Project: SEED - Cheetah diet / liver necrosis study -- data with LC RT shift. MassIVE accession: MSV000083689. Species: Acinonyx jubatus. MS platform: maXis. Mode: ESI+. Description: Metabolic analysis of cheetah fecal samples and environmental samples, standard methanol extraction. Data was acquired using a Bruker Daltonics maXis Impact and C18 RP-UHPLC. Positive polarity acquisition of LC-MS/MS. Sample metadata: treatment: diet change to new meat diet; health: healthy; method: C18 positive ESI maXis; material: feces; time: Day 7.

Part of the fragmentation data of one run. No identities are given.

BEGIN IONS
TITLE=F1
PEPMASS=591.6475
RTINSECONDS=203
86.0969 17
136.0771 8
157.0968 16
175.1187 7
182.0792 7
185.0896 14
199.1808 31
201.1228 10
227.1737 22
240.0975 10
258.1089 9
279.1328 100
280.1381 15
366.1658 31
END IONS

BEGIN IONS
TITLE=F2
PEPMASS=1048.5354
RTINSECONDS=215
187.1072 23
535.2222 20
630.2921 28
648.3018 34
713.3278 28
731.3431 44
749.3535 45
826.4139 42
827.4099 21
844.4229 98
845.4279 51
862.4365 100
863.4379 46
1048.5361 67
END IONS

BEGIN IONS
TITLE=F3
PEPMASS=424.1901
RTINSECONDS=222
120.0788 5
124.0755 16
138.0903 5
166.0842 5
180.1014 100
181.1041 18
218.0494 3
236.0607 3
254.0734 4
303.1693 11
304.1686 4
359.1242 4
END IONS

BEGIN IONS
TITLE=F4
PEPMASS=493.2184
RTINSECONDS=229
124.0753 7
162.0907 28
206.0809 100
207.0847 13
352.1412 8
END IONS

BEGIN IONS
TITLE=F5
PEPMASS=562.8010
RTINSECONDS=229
70.0651 12
127.0500 5
169.1309 4
172.0710 7
183.1487 9
186.1230 6
214.1191 9
215.1382 100
216.1414 13
217.0822 5
241.0925 6
259.1034 7
370.1358 5
371.1169 4
END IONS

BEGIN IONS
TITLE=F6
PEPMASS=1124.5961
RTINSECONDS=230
215.1391 70
425.2774 58
426.2796 18
584.2349 17
601.2549 14
666.2726 17
672.3363 13
683.3007 64
684.3014 22
700.3271 100
701.3328 26
910.4646 49
911.4636 16
1124.5942 88
END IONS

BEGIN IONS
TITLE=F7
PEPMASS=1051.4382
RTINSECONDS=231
263.1398 65
316.1253 17
385.1502 19
387.1530 27
392.1856 18
403.1523 20
474.1921 24
642.2510 34
643.2573 18
660.2603 35
771.2938 32
789.3069 100
790.3098 44
1051.4364 64
END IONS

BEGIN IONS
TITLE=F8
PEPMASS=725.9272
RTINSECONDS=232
169.1330 87
170.1365 13
197.1280 88
201.1209 12
215.1384 73
243.1341 22
280.1662 13
298.1756 77
456.2793 39
456.7847 21
506.8057 12
604.8649 100
605.3663 53
605.8653 23
END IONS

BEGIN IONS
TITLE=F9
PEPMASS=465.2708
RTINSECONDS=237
170.0914 7
224.1028 4
241.1292 15
271.1420 4
285.1596 22
343.1656 17
344.1728 100
345.1761 17
465.2712 18
END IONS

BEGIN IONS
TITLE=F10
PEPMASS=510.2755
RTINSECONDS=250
124.0744 18
166.0862 20
167.0891 5
180.1018 100
181.1050 7
303.1701 19
324.1425 6
343.1682 4
352.1845 4
373.1770 6
415.2175 13
416.2191 5
427.2158 15
428.2181 6
END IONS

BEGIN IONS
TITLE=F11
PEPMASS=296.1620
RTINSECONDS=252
96.0802 14
110.0596 38
124.0750 100
125.0823 37
136.0750 25
164.0703 34
211.1229 29
212.1283 10
225.1380 18
269.1276 13
270.1352 13
271.1437 12
283.1441 17
285.1595 52
END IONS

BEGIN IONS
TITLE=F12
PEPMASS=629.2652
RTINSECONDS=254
343.1656 89
344.1670 19
381.1145 33
382.1158 13
399.1216 64
400.1276 13
401.1319 9
505.1872 10
506.1951 87
507.1986 31
524.2083 16
591.3209 45
592.3209 21
629.2654 100
END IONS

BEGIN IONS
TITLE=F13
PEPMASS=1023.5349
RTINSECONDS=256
180.1039 4
303.1675 3
343.1636 16
344.1616 5
391.2446 3
466.2354 4
467.2441 3
516.2051 3
591.3157 100
592.3249 22
593.3249 7
595.3284 3
601.3265 3
613.3029 5
END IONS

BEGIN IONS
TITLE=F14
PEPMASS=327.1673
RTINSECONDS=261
119.0831 7
124.0761 6
147.0638 19
148.0713 5
152.0706 5
159.0775 5
161.0941 7
180.1031 9
184.0730 9
202.0833 97
203.0912 9
204.0918 5
243.0990 4
327.1673 100
END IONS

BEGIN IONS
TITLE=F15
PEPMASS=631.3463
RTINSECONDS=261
202.0837 11
327.1677 100
328.1708 21
END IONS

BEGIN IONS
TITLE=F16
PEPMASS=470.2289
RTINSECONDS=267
99.0778 5
145.0988 7
157.0992 7
164.0702 10
180.1013 10
197.1314 7
241.1555 6
251.1828 8
253.1929 8
269.1882 6
307.1323 8
345.1439 100
346.1472 28
395.2999 6
END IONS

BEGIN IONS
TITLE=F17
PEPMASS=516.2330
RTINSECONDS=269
301.1534 100
302.1593 32
303.1308 10
328.1411 26
329.1463 26
355.2662 13
401.1709 19
413.1747 12
414.1800 10
429.1639 44
430.1649 15
431.1791 24
462.2638 9
516.2344 48
END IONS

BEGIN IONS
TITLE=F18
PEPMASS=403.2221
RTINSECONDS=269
124.0743 7
175.0981 5
176.1046 16
180.1015 28
192.1008 7
200.1075 15
218.1172 24
235.1217 10
236.1269 79
237.1303 11
260.1274 8
278.1374 100
279.1400 20
387.2582 6
END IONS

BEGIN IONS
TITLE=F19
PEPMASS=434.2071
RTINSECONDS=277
237.0995 3
247.1225 4
249.1005 18
250.1076 6
251.1128 3
263.1165 15
264.1241 4
291.1125 33
292.1152 7
309.1224 100
310.1261 24
311.1320 4
END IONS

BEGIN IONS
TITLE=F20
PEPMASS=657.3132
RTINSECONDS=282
180.1012 100
181.1034 10
208.0958 8
280.1184 12
290.1015 7
303.1702 50
304.1711 12
308.1136 56
309.1138 14
414.2028 24
415.2009 7
472.2056 15
514.2194 8
532.2272 25
END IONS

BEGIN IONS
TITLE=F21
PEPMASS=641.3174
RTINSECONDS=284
162.0920 21
166.0850 9
180.1012 70
206.0809 100
207.0854 9
208.0949 16
280.1169 14
301.1551 10
303.1703 32
308.1114 41
398.2072 33
429.1643 12
431.1821 9
517.2176 30
END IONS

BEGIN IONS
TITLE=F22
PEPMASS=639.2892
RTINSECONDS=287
180.1011 100
206.0811 16
208.0960 16
280.1195 16
301.1550 17
303.1705 56
308.1120 94
309.1186 17
373.1211 17
374.1292 16
393.1667 16
398.2080 54
498.2101 19
516.2335 20
END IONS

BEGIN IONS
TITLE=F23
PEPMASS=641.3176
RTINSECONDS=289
180.1014 100
187.1430 13
206.0824 14
217.1180 39
245.1283 11
280.1170 19
303.1685 68
304.1742 13
308.1126 97
309.1143 17
393.1649 21
398.2069 67
399.2115 15
516.2397 21
END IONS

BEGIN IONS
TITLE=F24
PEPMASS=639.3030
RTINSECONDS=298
209.1277 16
223.1072 22
289.1564 14
301.1547 100
302.1592 22
329.1485 28
401.1679 15
413.1698 17
429.1671 70
430.1718 17
431.1816 76
432.1847 24
516.2353 38
639.3006 30
END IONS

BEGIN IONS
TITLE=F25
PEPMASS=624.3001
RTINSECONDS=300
477.9888 5
540.0065 12
558.0176 3
622.0297 100
END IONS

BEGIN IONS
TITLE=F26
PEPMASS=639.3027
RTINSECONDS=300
289.1538 19
301.1545 100
302.1601 19
335.2388 18
353.2495 30
354.2528 15
371.2566 11
401.1748 12
413.1686 13
429.1659 47
430.1715 12
431.1810 82
432.1813 17
443.1900 15
END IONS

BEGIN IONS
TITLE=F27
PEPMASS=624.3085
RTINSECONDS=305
477.9888 4
540.0062 11
558.0167 3
622.0292 100
END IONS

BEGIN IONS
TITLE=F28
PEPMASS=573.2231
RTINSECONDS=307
166.0852 21
283.0595 22
284.0598 9
291.1685 6
430.1217 6
448.1376 100
449.1442 27
450.1482 7
456.3571 6
513.1830 7
538.2443 10
539.2557 7
571.2672 9
571.3158 7
END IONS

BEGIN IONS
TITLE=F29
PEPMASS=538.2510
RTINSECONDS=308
148.0026 2
180.1037 2
313.1458 2
416.1510 2
442.2045 2
457.3435 3
502.2293 17
503.2350 4
520.2415 15
521.2465 6
522.2397 3
535.3512 8
536.3536 2
538.2515 100
END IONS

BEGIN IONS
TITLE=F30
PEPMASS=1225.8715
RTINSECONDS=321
355.2636 60
356.2659 15
373.2739 100
374.2773 23
391.2851 6
799.5739 6
800.5665 4
817.5828 15
818.5853 10
END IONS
